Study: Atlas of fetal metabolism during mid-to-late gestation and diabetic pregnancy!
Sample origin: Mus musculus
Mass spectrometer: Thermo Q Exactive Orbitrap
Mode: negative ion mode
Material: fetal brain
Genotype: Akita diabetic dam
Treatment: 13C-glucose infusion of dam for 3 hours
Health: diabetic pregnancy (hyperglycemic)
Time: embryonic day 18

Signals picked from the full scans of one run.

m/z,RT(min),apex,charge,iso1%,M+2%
295.4048,16.43,2.8e4,-,-,-
513.8209,16.43,2.2e4,-,-,-
566.8031,16.43,2.1e4,-,-,-
410.3670,16.43,1.5e4,-,-,-
420.8632,16.43,1.4e4,-,-,-
484.8496,16.49,1.4e5,-,-,-
314.8993,16.49,1.0e5,-,-,-
348.3868,16.49,8.9e4,2,42,-
526.8265,16.49,7.7e4,-,-,-
601.8019,16.49,7.0e4,-,-,-
802.7395,16.49,5.9e4,-,-,-
749.7588,16.49,5.2e4,-,-,-
643.7948,16.49,4.6e4,-,-,-
613.2966,16.49,4.3e4,-,-,-
652.7887,16.49,4.2e4,-,-,-
452.8515,16.49,4.2e4,-,-,-
813.7313,16.49,3.9e4,-,-,-
343.8958,16.49,3.8e4,-,-,-
485.8374,16.49,3.5e4,-,-,-
558.8150,16.49,3.4e4,-,-,-
185.0260,16.49,3.1e4,-,-,-
611.7974,16.49,2.5e4,-,-,-
930.6882,16.54,2.5e5,1,13,-
579.8086,16.54,2.3e5,1,13,-
665.7774,16.54,2.3e5,-,-,-
546.8236,16.54,1.8e5,-,-,-
685.7720,16.54,1.8e5,-,-,-
632.7900,16.54,1.5e5,1,17,-
100.9942,16.54,1.5e5,-,-,-
654.7856,16.54,1.5e5,-,-,-
771.7414,16.54,1.3e5,-,-,-
738.7548,16.54,1.2e5,-,-,-
453.8490,16.54,8.7e4,-,-,-
401.3688,16.54,8.4e4,-,-,-
908.7049,16.54,8.4e4,-,-,-
368.3830,16.54,8.3e4,2,54,-
696.7743,16.54,8.0e4,-,-,-
182.9545,16.54,7.9e4,-,-,-
791.7383,16.54,7.6e4,-,-,-
683.4380,16.54,7.4e4,-,-,-
